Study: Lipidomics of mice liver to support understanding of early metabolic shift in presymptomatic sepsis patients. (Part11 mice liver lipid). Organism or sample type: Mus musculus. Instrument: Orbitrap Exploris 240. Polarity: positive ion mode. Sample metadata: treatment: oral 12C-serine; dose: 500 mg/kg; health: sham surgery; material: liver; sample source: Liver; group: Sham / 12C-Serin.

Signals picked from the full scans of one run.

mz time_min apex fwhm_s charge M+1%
734.570 10.39 4.2e5 14 - -
686.569 10.39 3.6e5 14 - -
350.254 10.39 2.6e5 14 - -
891.283 10.39 2.6e5 5 - -
638.564 10.39 1.7e5 11 - -
245.100 10.39 1.6e5 14 - -
829.498 10.39 1.5e5 5 - -
636.556 10.41 1.7e6 20 - -
777.252 10.41 1.3e6 10 1 50
817.191 10.41 1.2e6 9 1 75
705.486 10.41 9.8e5 8 - -
650.572 10.41 6.5e5 22 1 49
783.572 10.41 5.4e5 14 - -
820.193 10.41 4.7e5 10 - -
870.598 10.41 4.0e5 6 - -
855.149 10.41 3.3e5 6 1 80
337.274 10.41 2.2e5 8 - -
496.422 10.41 2.0e5 4 - -
860.237 10.41 2.0e5 4 - -
630.458 10.42 1.6e6 21 1 44
718.575 10.42 1.6e6 8 1 47
689.513 10.42 1.2e6 8 - -
1172.305 10.42 8.0e5 8 - -
771.634 10.42 6.7e5 8 - -
877.269 10.42 5.6e5 8 - -
827.630 10.42 3.0e5 9 - -
1204.778 10.42 2.9e5 8 - -
222.113 10.42 2.7e5 40 - -
484.384 10.42 2.5e5 16 - -
879.266 10.42 2.2e5 8 - -
404.256 10.42 1.9e5 5 - -
787.528 10.43 1.5e6 11 2 70
1183.292 10.43 7.1e5 8 - -
768.672 10.43 7.0e5 8 - -
936.460 10.43 4.4e5 15 - -
842.475 10.43 3.9e5 10 - -
359.029 10.43 3.8e5 11 - -
942.477 10.43 3.5e5 18 - -
837.530 10.43 3.4e5 5 - -
766.539 10.43 2.0e5 6 - -
768.627 10.44 1.6e6 9 1 36
812.518 10.44 1.4e6 16 1 46
819.191 10.44 8.4e5 9 - -
853.508 10.44 7.3e5 15 - -
784.584 10.44 6.9e5 14 1 44
1182.292 10.44 5.9e5 8 2 137
628.538 10.44 4.7e5 9 - -
668.618 10.44 4.0e5 12 1 52
965.252 10.44 3.4e5 12 - -
591.499 10.44 3.3e5 9 - -
573.489 10.44 3.0e5 10 - -
1042.335 10.45 1.2e6 12 1 59
874.486 10.45 1.2e6 16 - -
1059.349 10.45 8.3e5 10 - -
759.574 10.45 7.8e5 13 - -
808.509 10.45 6.4e5 10 - -
1006.284 10.45 6.1e5 8 - -
963.251 10.45 5.4e5 8 - -
331.248 10.45 4.3e5 12 - -
890.281 10.45 3.7e5 8 - -
1032.315 10.45 3.6e5 12 - -
836.530 10.45 3.5e5 14 - -
772.640 10.45 3.3e5 8 - -
821.189 10.45 2.4e5 8 - -
685.559 10.46 1.1e6 8 - -
769.483 10.46 8.3e5 7 - -
745.621 10.46 5.8e5 8 1 48
867.471 10.46 3.6e5 6 - -
227.449 10.46 2.4e5 13 - -
788.533 10.47 8.8e5 8 - -
1172.803 10.47 6.4e5 6 - -
1431.001 10.47 6.2e5 6 1 76
999.153 10.47 5.9e5 9 - -
999.425 10.47 5.4e5 7 - -
299.062 10.47 4.3e5 8 - -
838.524 10.47 3.4e5 16 - -
1164.309 10.47 3.2e5 5 - -
540.449 10.47 2.5e5 8 - -
794.613 10.47 2.4e5 5 - -
249.576 10.47 1.8e5 7 - -
225.132 10.47 1.8e5 29 - -
627.533 10.48 8.8e5 9 - -
1171.299 10.48 8.3e5 7 2 110
1019.216 10.48 7.6e5 9 - -
1060.346 10.48 4.6e5 9 - -
793.549 10.48 3.6e5 13 - -
748.543 10.48 2.9e5 9 - -
1183.798 10.48 2.9e5 8 - -
242.121 10.48 2.5e5 177 - -
371.102 10.48 2.4e5 18 - -
239.149 10.48 1.6e5 61 - -
748.586 10.49 1.6e6 9 1 49
751.562 10.49 1.4e6 10 - -
1040.334 10.49 1.3e6 12 - -
842.646 10.49 1.2e6 11 1 42
203.086 10.49 8.1e5 12 - -
637.560 10.49 6.8e5 22 - -
1201.769 10.49 4.8e5 7 - -
999.180 10.49 4.3e5 7 - -
1193.282 10.49 3.6e5 8 2 155
828.493 10.49 3.2e5 14 - -
778.587 10.49 3.1e5 10 - -
738.592 10.49 2.8e5 5 - -
749.549 10.49 2.7e5 8 - -
824.474 10.49 2.2e5 12 - -
852.507 10.50 1.6e6 14 - -
782.567 10.50 1.0e6 14 - -
1000.424 10.50 4.4e5 12 - -
966.248 10.50 4.3e5 5 - -
355.070 10.50 4.0e5 7 - -
403.754 10.50 3.7e5 10 - -
227.452 10.50 2.3e5 5 - -
338.342 10.50 2.2e5 14 - -
616.463 10.50 2.0e5 13 - -
267.211 10.50 1.8e5 10 - -
1020.219 10.51 7.2e5 10 - -
1025.299 10.51 4.2e5 12 - -
1022.217 10.51 4.2e5 13 - -
523.450 10.51 2.6e5 10 - -
1045.329 10.51 2.3e5 10 - -
858.514 10.51 2.2e5 7 - -
285.010 10.51 2.1e5 8 - -
1342.927 10.52 1.6e6 6 1 84
1041.334 10.52 1.3e6 12 - -
694.496 10.52 8.5e5 9 1 59
964.252 10.52 4.9e5 10 - -
789.035 10.52 4.0e5 8 - -
1370.957 10.52 3.8e5 7 1 96
268.978 10.52 2.6e5 13 - -
796.621 10.54 8.9e5 10 1 64
752.564 10.54 5.2e5 11 - -
848.509 10.54 4.7e5 8 1 70
203.081 10.54 4.1e5 12 - -
816.550 10.54 3.9e5 12 1 52
537.535 10.54 2.2e5 11 - -
796.578 10.55 9.9e5 12 1 25
1021.216 10.55 6.4e5 10 - -
1023.214 10.55 2.3e5 6 - -
904.470 10.55 2.2e5 5 - -
854.514 10.55 1.7e5 7 - -
540.453 10.56 8.3e5 9 1 48
806.570 10.56 6.1e5 8 1 66
721.506 10.56 3.8e5 13 - -
258.098 10.56 2.7e5 66 - -
851.522 10.56 2.1e5 3 - -
283.175 10.56 2.0e5 46 - -
610.625 10.56 1.8e5 11 - -
354.285 10.56 1.5e5 19 - -
521.326 10.56 1.5e5 5 - -
711.520 10.57 7.3e5 9 - -
821.626 10.57 3.6e5 13 - -
1006.238 10.57 2.6e5 5 - -
388.254 10.57 2.1e5 57 - -
245.100 10.57 1.9e5 15 - -
710.395 10.57 1.6e5 7 - -
679.471 10.58 4.7e5 9 - -
394.316 10.58 1.9e5 3 - -
1039.314 10.59 3.9e5 16 - -
664.495 10.59 2.9e5 3 1 47
943.482 10.59 2.0e5 3 - -
696.505 10.59 1.6e5 3 - -
562.518 10.61 1.8e5 10 1 46
820.622 10.62 6.5e5 15 - -
988.235 10.66 2.3e5 11 - -
540.535 10.68 4.6e5 11 1 39
791.614 10.68 1.9e5 17 - -
984.236 10.69 8.3e5 11 1 98
790.611 10.72 3.5e5 21 - -
824.616 10.75 1.1e6 20 1 50
214.918 10.78 2.7e5 157 - -
862.631 10.80 3.6e5 15 1 62
613.481 10.84 7.6e5 9 - -
629.454 10.84 5.6e5 10 1 46
862.252 10.85 2.5e5 7 1 52
648.555 10.85 2.3e5 8 1 47
660.556 10.85 2.1e5 7 - -
608.525 10.86 6.6e5 9 1 39
690.603 10.86 5.5e5 10 1 40
617.514 10.86 4.5e5 9 1 50
823.641 10.86 1.8e5 11 - -
599.503 10.86 1.6e5 9 1 49
1256.002 10.87 9.7e5 7 1 86
661.554 10.87 3.0e5 9 - -
851.490 10.87 2.2e5 13 - -
919.575 10.88 1.6e5 9 1 52
587.367 10.88 1.5e5 10 - -
766.536 10.89 1.7e6 12 1 47
834.220 10.89 7.7e5 11 1 81
822.637 10.89 4.2e5 11 - -
817.644 10.89 3.0e5 9 1 59
1488.102 10.89 2.4e5 7 1 74
858.597 10.89 2.0e5 9 - -
968.578 10.89 1.9e5 11 - -
912.457 10.89 1.7e5 11 1 55
1451.105 10.89 1.6e5 8 1 100
371.240 10.90 5.4e5 15 - -
788.518 10.90 4.5e5 13 1 39
896.570 10.90 3.9e5 13 1 53
1258.012 10.90 3.5e5 7 1 41
675.567 10.90 3.2e5 11 - -
902.586 10.90 2.2e5 13 1 61
918.475 10.90 1.5e5 11 - -
828.506 10.91 3.9e5 12 1 51
850.490 10.91 3.7e5 12 - -
964.555 10.91 2.3e5 13 1 47
425.786 10.91 2.2e5 11 2 47
203.086 10.91 2.2e5 9 - -
850.572 10.92 7.0e5 9 1 64
794.608 10.92 6.7e5 11 1 54
782.504 10.92 2.8e5 11 - -
771.572 10.95 5.7e5 14 1 34
372.244 10.95 1.5e5 11 - -
752.559 10.96 1.3e6 11 1 49
689.510 10.96 1.6e5 9 - -
892.547 10.96 1.5e5 25 - -
838.630 10.98 1.3e6 19 1 50
776.559 11.00 1.1e6 11 1 52
670.188 11.05 2.8e5 10 1 67
1048.200 11.11 1.6e5 25 - -
1044.204 11.14 4.0e5 28 1 103
1101.265 11.14 1.5e5 22 - -
806.569 11.17 3.9e5 12 1 54
800.617 11.18 1.4e6 19 1 51
540.453 11.26 2.9e5 16 1 43
778.574 11.26 2.1e5 47 1 55
232.928 11.31 1.7e5 153 - -
282.905 11.35 3.5e5 130 - -
710.572 11.38 1.5e5 10 1 53
855.150 11.39 1.5e5 11 1 84
862.251 11.40 3.6e5 10 - -
863.252 11.40 3.3e5 10 - -
864.251 11.40 2.9e5 9 1 42
712.289 11.41 2.1e5 9 1 68
772.621 11.50 1.6e5 20 - -
796.622 11.51 5.8e5 15 1 49
686.572 11.52 1.3e6 11 1 45
714.603 11.53 2.1e5 11 1 51
782.569 11.55 8.2e5 15 1 55
700.588 11.55 5.6e5 11 1 51
999.636 11.55 2.6e5 13 - -
985.236 11.55 1.5e5 15 1 83
1000.638 11.58 1.6e5 12 1 80
766.611 11.64 1.7e5 14 1 60
665.509 11.65 6.3e5 15 1 45
681.483 11.65 5.4e5 17 - -
822.597 11.65 1.5e5 15 - -
688.586 11.66 3.1e5 14 1 46
702.600 11.66 1.5e5 15 1 56
660.554 11.67 9.6e5 14 1 46
663.454 11.68 8.9e5 13 1 43
682.488 11.68 2.0e5 11 1 40
794.569 11.69 5.6e5 13 1 53
712.588 11.74 9.2e5 12 1 51
705.486 11.75 1.5e6 14 1 48
690.516 11.75 9.3e5 13 1 25
792.551 11.75 2.9e5 12 1 50
1045.204 11.76 3.3e5 17 1 91
1044.203 11.77 3.1e5 17 - -
622.541 11.78 1.7e5 13 1 35
726.604 11.79 3.9e5 13 1 49
740.619 11.79 1.9e5 10 1 42
838.632 11.88 1.4e6 14 1 54
752.559 11.88 1.0e6 13 1 52
840.639 11.91 2.4e5 13 1 22
888.648 11.97 1.8e5 13 1 53
862.632 11.98 1.7e6 13 1 57
773.624 11.99 2.0e5 15 - -
759.638 12.00 1.0e6 13 1 47
778.577 12.01 2.0e5 15 1 61
772.621 12.03 3.9e5 15 - -
782.569 12.05 9.9e5 13 1 50
984.237 12.06 6.0e5 12 1 94
1012.268 12.07 2.6e5 11 1 91
784.580 12.08 2.4e5 18 1 33
908.238 12.11 2.1e5 12 - -
909.239 12.14 1.9e5 11 1 90
1044.203 12.19 3.1e5 13 1 104
1047.202 12.22 1.9e5 13 1 67
610.221 12.24 2.0e5 12 1 55
740.265 12.24 1.6e5 11 - -
523.451 12.27 2.1e5 11 - -
584.525 12.43 4.2e5 13 1 41
605.455 12.43 3.5e5 10 1 43
589.480 12.44 6.1e5 13 1 44
728.560 12.45 1.5e5 11 1 42
758.570 12.46 5.6e5 11 1 57
782.569 12.46 3.5e5 3 1 49
806.569 12.46 1.9e5 3 1 56
761.588 12.46 1.8e5 3 - -
595.470 12.47 3.3e5 13 - -
635.544 12.48 1.6e6 11 1 22
313.274 12.48 1.5e5 11 - -
676.588 12.49 5.8e5 11 1 47
668.262 12.49 1.6e5 11 1 65
541.461 12.49 1.5e5 13 1 43
920.330 12.50 5.6e5 10 - -
921.331 12.50 5.3e5 10 1 74
948.361 12.50 3.8e5 9 1 88
690.603 12.51 1.6e5 9 - -
810.599 12.52 1.0e6 16 1 47
872.569 12.52 2.0e5 17 1 53
785.653 12.54 8.5e5 15 - -
826.632 12.55 4.3e5 14 1 56
350.892 12.55 2.6e5 138 - -
220.935 12.55 1.7e5 127 - -
786.656 12.58 4.4e5 14 1 29
686.572 12.61 3.1e5 11 1 49
707.500 12.61 1.6e5 10 - -
908.238 12.62 7.3e5 12 1 84
964.301 12.63 1.7e5 9 1 83
691.528 12.65 1.7e5 13 - -
714.603 12.65 1.5e5 9 1 44
288.922 12.69 3.6e5 134 - -
1040.299 12.72 5.0e5 13 1 91
702.603 12.72 2.0e5 18 1 51
1026.283 12.73 1.6e5 10 1 78
1013.269 12.74 3.8e5 13 - -
661.560 12.77 6.9e5 16 - -
796.585 12.77 5.6e5 13 1 48
688.587 12.77 4.3e5 19 1 49
718.295 12.77 3.1e5 12 1 37
665.511 12.78 1.1e6 17 1 46
660.556 12.80 1.5e6 17 - -
681.485 12.80 7.9e5 18 1 43
770.569 12.80 1.6e5 12 1 56
588.533 12.87 1.9e5 12 - -
567.554 12.87 1.5e5 12 1 21
820.584 12.88 2.6e5 13 1 59
548.540 12.88 1.8e5 13 1 39
566.551 12.90 3.4e5 13 - -
1012.268 13.02 4.9e5 9 1 93
714.603 13.02 1.5e5 8 1 53
686.572 13.03 5.1e5 10 1 55
691.529 13.03 2.9e5 9 1 54
707.500 13.03 2.5e5 8 - -
538.519 13.03 1.6e5 8 - -
1026.283 13.04 1.9e5 6 1 85
984.237 13.05 1.4e6 10 - -
986.236 13.05 1.3e6 9 1 60
1042.298 13.05 3.8e5 8 1 65
909.239 13.05 2.2e5 7 - -
1047.202 13.05 2.1e5 9 - -
543.340 13.05 1.5e5 7 - -
908.239 13.06 2.0e5 5 - -
658.511 13.06 1.7e5 5 - -
1053.030 13.06 1.6e5 7 - -
865.651 13.08 2.5e5 20 - -
787.606 13.08 1.8e5 5 - -
989.237 13.08 1.8e5 7 - -
936.567 13.08 1.7e5 4 - -
745.454 13.09 4.3e5 6 1 56
710.394 13.09 3.5e5 5 - -
756.054 13.09 3.1e5 3 - -
682.179 13.09 2.5e5 6 - -
749.549 13.09 2.3e5 5 - -
682.579 13.09 2.1e5 6 - -
694.520 13.09 2.1e5 7 - -
774.319 13.09 1.6e5 3 - -
1192.315 13.09 1.6e5 5 - -
593.514 13.10 9.3e5 6 1 53
683.483 13.10 5.8e5 5 1 44
616.471 13.10 3.0e5 6 - -
673.455 13.10 2.7e5 4 - -
712.587 13.10 2.6e5 5 - -
1136.253 13.10 2.4e5 5 - -
804.489 13.10 2.4e5 9 - -
659.505 13.10 2.4e5 4 - -
740.552 13.10 2.3e5 3 - -
426.343 13.10 2.0e5 9 - -
701.192 13.10 2.0e5 5 - -
716.438 13.10 1.9e5 7 - -
910.237 13.10 1.8e5 5 - -
666.603 13.11 1.6e6 5 1 40
313.274 13.11 1.3e6 6 1 25
337.274 13.11 1.1e6 6 1 25
677.466 13.11 9.9e5 6 1 54
733.544 13.11 3.4e5 3 - -
823.602 13.11 2.9e5 6 - -
624.556 13.11 2.9e5 5 - -
440.358 13.11 2.7e5 6 - -
304.300 13.11 2.6e5 15 - -
830.606 13.11 2.4e5 5 - -
654.548 13.11 2.2e5 4 - -
1134.254 13.11 2.2e5 7 - -
769.067 13.11 2.1e5 4 - -
984.727 13.11 1.9e5 4 - -
956.208 13.11 1.7e5 7 - -
632.508 13.11 1.5e5 3 - -
753.556 13.12 3.6e5 5 - -
802.283 13.12 2.5e5 3 - -
533.280 13.12 2.3e5 5 - -
350.254 13.12 2.3e5 8 - -
687.505 13.12 2.0e5 6 - -
331.248 13.12 1.8e5 6 - -
667.177 13.13 1.3e6 5 1 68
651.145 13.13 2.9e5 3 - -
701.524 13.13 2.8e5 3 - -
790.582 13.13 2.5e5 3 - -
780.070 13.13 1.8e5 5 - -
600.468 13.13 1.6e5 8 - -
